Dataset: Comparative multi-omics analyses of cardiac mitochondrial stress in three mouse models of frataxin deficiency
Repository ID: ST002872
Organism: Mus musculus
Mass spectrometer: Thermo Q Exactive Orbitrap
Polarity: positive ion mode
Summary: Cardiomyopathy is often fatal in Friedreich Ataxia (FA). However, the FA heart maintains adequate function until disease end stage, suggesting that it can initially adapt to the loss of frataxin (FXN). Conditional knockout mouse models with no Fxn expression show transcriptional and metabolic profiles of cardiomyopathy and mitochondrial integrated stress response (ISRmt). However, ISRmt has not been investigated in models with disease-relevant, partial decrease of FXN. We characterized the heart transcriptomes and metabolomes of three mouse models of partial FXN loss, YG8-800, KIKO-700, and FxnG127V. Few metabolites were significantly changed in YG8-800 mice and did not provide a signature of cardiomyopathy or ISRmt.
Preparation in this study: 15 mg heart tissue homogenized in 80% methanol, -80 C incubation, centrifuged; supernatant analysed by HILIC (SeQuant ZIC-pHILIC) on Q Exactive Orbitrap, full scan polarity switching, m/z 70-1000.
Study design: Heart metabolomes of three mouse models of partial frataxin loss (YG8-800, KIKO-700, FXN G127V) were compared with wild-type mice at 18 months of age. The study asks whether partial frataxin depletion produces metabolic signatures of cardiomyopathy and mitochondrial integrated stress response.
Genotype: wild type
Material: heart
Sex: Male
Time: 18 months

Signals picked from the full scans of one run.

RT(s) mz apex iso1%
584 186.034 6.5e4 -
584 181.097 4.3e4 -
584 198.113 4.1e4 -
584 150.091 4.1e4 -
584 200.103 4.1e4 -
584 155.118 4.1e4 -
584 174.076 3.9e4 -
584 170.097 3.9e4 -
584 180.066 3.8e4 -
584 140.045 3.3e4 -
584 203.126 3.1e4 -
584 236.070 2.9e4 -
586 227.061 6.7e4 -
586 362.083 6.6e4 -
587 124.087 3.1e5 -
587 176.041 2.2e5 -
587 356.078 1.6e5 -
587 296.066 1.2e5 -
587 340.101 1.0e5 -
587 293.053 8.5e4 -
587 536.165 5.5e4 -
587 179.082 4.7e4 -
588 542.232 3.1e5 -
588 411.162 2.6e5 -
588 307.110 1.4e5 -
588 221.019 9.1e4 -
588 149.023 6.3e4 -
588 832.240 5.6e4 -
588 218.154 5.3e4 -
589 563.233 2.3e5 -
589 515.213 2.2e5 -
589 432.163 2.1e5 -
589 547.253 1.7e5 36
589 673.300 1.1e5 -
589 389.346 1.1e5 -
590 258.099 2.2e5 -
590 132.049 1.4e5 -
590 863.949 1.3e5 127
590 758.222 1.1e5 -
590 237.083 1.0e5 -
590 810.406 9.0e4 -
590 112.039 8.3e4 -
590 301.093 7.9e4 -
592 259.107 1.4e5 -
593 132.108 3.2e5 -
593 132.043 2.7e5 -
593 184.073 2.6e5 -
593 230.045 2.5e5 -
593 170.033 2.4e5 -
593 732.878 1.4e5 -
593 416.185 1.3e5 -
593 929.483 9.6e4 -
593 740.862 6.1e4 -
593 733.378 5.7e4 -
594 132.115 3.0e5 -
594 361.114 1.7e5 -
594 782.388 1.3e5 -
595 984.029 2.9e5 -
595 132.446 2.4e5 -
595 547.268 2.4e5 -
595 137.065 2.3e5 -
595 395.219 2.0e5 -
595 850.440 1.3e5 -
596 263.127 3.1e5 -
596 177.075 1.9e5 -
596 152.071 1.7e5 -
598 214.067 1.7e5 -
598 128.143 1.7e5 -
598 125.107 1.6e5 -
598 139.123 1.4e5 -
598 129.102 1.2e5 -
598 721.890 8.0e4 -
598 212.034 7.0e4 -
600 798.413 1.6e5 112
600 230.079 1.4e5 -
600 544.259 6.3e4 -
601 984.529 3.4e5 -
601 114.061 2.6e5 -
601 918.994 2.3e5 91
601 130.087 1.4e5 -
601 789.427 1.4e5 -
602 102.066 2.7e5 -
602 135.084 2.3e5 -
602 787.925 2.1e5 -
602 985.029 1.8e5 -
602 155.062 1.8e5 -
602 578.416 1.8e5 -
602 806.397 7.4e4 -
602 84.057 7.2e4 -
602 72.927 3.6e4 -
605 251.186 1.4e5 -
605 87.055 1.1e5 -
605 237.083 7.1e4 -
605 89.071 6.6e4 -
606 678.337 3.3e5 -
606 132.064 2.9e5 -
606 623.304 2.6e5 -
606 128.046 2.2e5 -
606 174.128 1.7e5 -
606 392.287 1.4e5 -
607 809.405 3.3e5 -
607 132.110 2.4e5 -
607 245.136 2.2e5 -
607 150.055 1.5e5 -
607 144.066 1.4e5 -
608 376.176 2.9e5 -
608 184.090 2.5e5 -
608 286.132 1.4e5 -
608 201.117 1.3e5 -
608 199.181 1.2e5 -
608 97.076 1.0e5 -
608 492.235 9.8e4 -
608 152.057 8.4e4 -
608 89.115 5.6e4 -
608 390.141 4.4e4 -
610 190.130 3.3e5 -
610 90.058 2.1e5 -
610 645.286 1.4e5 -
610 776.354 8.5e4 -
611 514.217 1.2e5 -
611 227.223 1.1e5 -
611 231.094 1.0e5 -
611 142.123 8.3e4 -
611 590.253 7.7e4 -
611 132.048 6.8e4 -
611 238.067 3.9e4 -
612 127.032 2.2e5 -
612 287.146 1.8e5 13
612 176.041 1.6e5 -
612 456.163 1.1e5 -
612 207.078 9.4e4 -
612 354.285 8.9e4 -
612 140.071 6.9e4 -
612 247.129 6.6e4 -
612 530.182 3.9e4 -
613 139.018 1.8e5 -
613 166.052 1.7e5 -
613 223.058 1.4e5 -
613 180.045 1.3e5 -
613 459.184 1.2e5 -
613 91.052 1.1e5 -
613 143.082 8.6e4 -
613 229.050 8.6e4 -
613 164.029 8.0e4 -
613 182.081 7.7e4 -
613 140.082 7.6e4 -
613 149.023 7.5e4 -
613 307.110 7.4e4 -
613 309.069 7.0e4 -
615 229.155 2.8e5 -
615 215.223 2.6e5 -
615 182.032 2.2e5 -
615 200.041 1.7e5 -
615 481.167 1.5e5 -
615 213.072 1.4e5 -
615 400.109 1.3e5 -
615 228.054 1.2e5 -
615 272.017 1.2e5 -
615 98.984 1.1e5 -
615 203.223 1.1e5 -
615 457.169 1.0e5 -
615 154.005 9.4e4 -
615 115.095 8.6e4 -
615 109.076 8.4e4 -
615 155.082 8.3e4 -
615 258.076 8.3e4 -
615 325.154 8.3e4 -
615 126.103 8.2e4 -
615 199.039 8.2e4 -
615 85.028 6.9e4 -
615 186.034 6.9e4 -
615 118.065 6.7e4 -
615 193.144 6.6e4 -
615 348.070 6.2e4 -
615 163.050 5.6e4 -
615 234.055 5.4e4 -
615 150.058 5.3e4 -
615 148.078 4.2e4 -
615 210.112 3.0e4 -
616 140.011 3.1e5 -
616 291.022 2.1e5 -
616 230.027 1.7e5 -
616 336.105 1.2e5 -
616 234.077 1.2e5 -
616 230.140 9.9e4 -
616 498.129 7.5e4 -
616 180.087 7.0e4 -
616 166.055 6.8e4 -
616 131.118 6.7e4 -
616 150.091 6.7e4 -
616 254.045 4.8e4 -
617 114.062 3.4e5 -
617 356.078 2.4e5 -
617 173.021 1.7e5 -
617 160.133 1.7e5 -
617 156.070 1.3e5 -
617 113.071 1.2e5 -
617 156.072 1.2e5 -
617 168.077 1.1e5 -
617 337.100 1.1e5 -
617 167.082 9.0e4 -
617 161.071 8.6e4 -
617 185.021 8.4e4 -
617 86.071 8.2e4 -
617 159.157 8.1e4 -
617 183.062 8.1e4 -
617 213.160 7.6e4 -
617 164.092 7.6e4 -
617 111.092 7.1e4 -
617 169.097 7.0e4 -
617 184.097 6.6e4 -
617 158.118 5.6e4 -
617 760.219 5.6e4 -
617 225.196 5.5e4 -
617 84.081 5.3e4 -
617 122.060 5.1e4 -
617 164.067 5.1e4 -
617 242.053 2.5e4 -
618 158.165 2.6e5 -
618 246.181 2.5e5 -
618 90.057 2.4e5 -
618 153.033 1.2e5 -
618 156.083 1.1e5 -
618 248.170 8.7e4 -
618 355.110 8.3e4 -
618 124.076 7.8e4 -
618 103.087 7.2e4 -
618 114.074 7.1e4 -
618 184.046 6.4e4 -
618 117.066 6.3e4 -
618 203.114 5.1e4 -
618 143.118 5.1e4 -
618 309.227 4.4e4 -
618 832.240 4.2e4 -
618 226.048 3.9e4 -
619 465.099 2.1e5 -
619 157.074 1.9e5 -
619 227.125 1.8e5 -
619 144.102 1.4e5 -
619 194.085 1.3e5 -
619 156.083 1.2e5 -
619 195.123 1.1e5 -
619 360.056 8.3e4 -
619 252.144 8.2e4 -
619 106.086 7.8e4 -
619 372.073 7.5e4 -
619 239.139 5.9e4 -
619 165.114 5.8e4 -
619 164.082 5.5e4 -
619 128.082 4.8e4 -
619 165.066 4.5e4 -
619 115.073 4.3e4 -
619 178.050 4.1e4 -
619 195.088 3.9e4 -
619 111.026 3.7e4 -
621 610.086 2.7e5 -
621 735.100 1.6e5 -
621 92.016 1.5e5 -
621 648.063 1.2e5 -
621 387.036 1.2e5 -
621 322.106 1.1e5 -
621 249.110 1.1e5 -
621 398.021 9.6e4 -
621 176.092 9.1e4 -
621 860.115 8.8e4 -
621 172.097 8.4e4 -
621 985.129 8.4e4 -
621 227.061 8.0e4 -
621 166.098 7.7e4 -
621 215.158 6.7e4 -
621 612.082 6.7e4 -
621 151.054 6.2e4 -
621 536.166 5.4e4 -
621 119.061 5.0e4 -
622 395.025 1.8e5 -
622 189.123 1.2e5 -
622 329.005 9.7e4 -
622 185.056 8.5e4 -
622 327.008 8.1e4 -
622 186.185 6.8e4 -
622 685.203 6.3e4 -
622 201.124 6.1e4 -
622 156.102 5.8e4 -
622 230.186 4.7e4 -
623 198.124 1.4e5 -
623 171.138 1.2e5 -
623 170.092 1.2e5 -
623 119.090 1.1e5 -
623 759.222 9.8e4 -
623 136.112 8.7e4 -
623 120.056 7.1e4 -
623 181.097 6.7e4 -
623 294.227 6.6e4 -
623 211.097 6.5e4 -
623 157.134 6.0e4 -
624 287.048 2.3e5 -
624 314.032 1.5e5 -
624 219.098 1.4e5 -
624 884.623 1.3e5 -
624 95.024 1.3e5 -
624 131.163 1.2e5 -
624 190.107 1.2e5 -
624 218.102 9.4e4 -
624 831.629 8.4e4 -
625 273.018 1.5e5 -
625 164.071 1.2e5 -
625 136.076 1.0e5 -
627 251.049 2.7e5 -
627 239.081 2.0e5 -
627 349.118 1.8e5 -
627 885.623 1.7e5 -
627 697.602 1.4e5 -
627 380.112 1.3e5 -
627 102.091 1.3e5 -
627 705.614 1.2e5 -
627 955.645 7.4e4 -
628 125.992 3.0e5 -
628 126.002 2.8e5 -
628 770.119 1.7e5 -
628 823.115 1.5e5 -
628 957.652 9.0e4 -
629 395.073 2.9e5 -
629 147.055 2.7e5 -
629 645.104 2.4e5 -
629 130.061 2.0e5 -
629 822.116 1.6e5 -
629 241.227 9.2e4 -
629 768.623 8.4e4 -
630 130.056 3.1e5 -
630 447.347 2.5e5 -
630 255.028 2.3e5 -
630 345.078 1.7e5 -
631 130.022 3.1e5 -
631 189.030 2.3e5 -
631 190.119 2.1e5 -
631 260.135 2.0e5 -
631 71.902 5.3e4 -
633 147.088 3.4e5 -
633 114.071 3.1e5 -
633 202.123 2.8e5 -
633 769.122 2.1e5 -
633 394.079 2.0e5 -
633 251.019 2.0e5 -
633 144.045 1.7e5 -
633 116.143 1.7e5 -
633 644.110 1.5e5 -
633 546.124 6.4e4 -
633 83.454 4.9e4 -
634 167.043 2.8e5 -
634 505.058 2.5e5 -
634 270.010 2.1e5 -
634 536.166 6.6e4 -
634 110.007 6.0e4 -
634 290.134 5.1e4 -
635 144.048 2.0e5 -
635 75.031 7.0e4 -
636 384.089 2.8e5 -
636 137.071 2.2e5 -
636 112.039 1.8e5 -
636 179.064 1.5e5 -
636 190.050 1.5e5 -
637 543.175 3.1e5 -
637 810.133 1.9e5 -
638 130.041 1.8e5 -
638 100.050 1.5e5 -
638 959.671 1.5e5 -
638 95.024 1.4e5 -
638 294.060 1.3e5 -
638 149.077 1.3e5 -
640 287.048 2.1e5 -
640 684.203 1.1e5 -
641 139.018 1.9e5 -
641 87.044 1.9e5 -
641 122.096 1.7e5 -
641 171.095 1.6e5 -
641 151.086 1.6e5 -
641 310.038 1.5e5 -
641 668.190 1.4e5 -
641 128.107 1.4e5 -
641 228.232 1.3e5 -
641 274.092 1.3e5 -
642 86.060 2.6e5 -
642 194.118 2.2e5 -
642 140.002 1.7e5 -
642 229.227 1.5e5 -
642 160.133 1.4e5 -
642 154.050 1.0e5 -
643 171.138 1.4e5 -
643 99.055 1.3e5 -
643 354.285 1.2e5 -
643 794.131 1.1e5 -
643 230.140 9.6e4 -
643 229.067 8.5e4 -
643 171.073 8.4e4 -
643 215.158 6.7e4 -
643 226.050 6.5e4 -
643 172.170 6.2e4 -
643 142.061 6.1e4 -
643 147.112 6.1e4 -
643 120.081 5.5e4 -
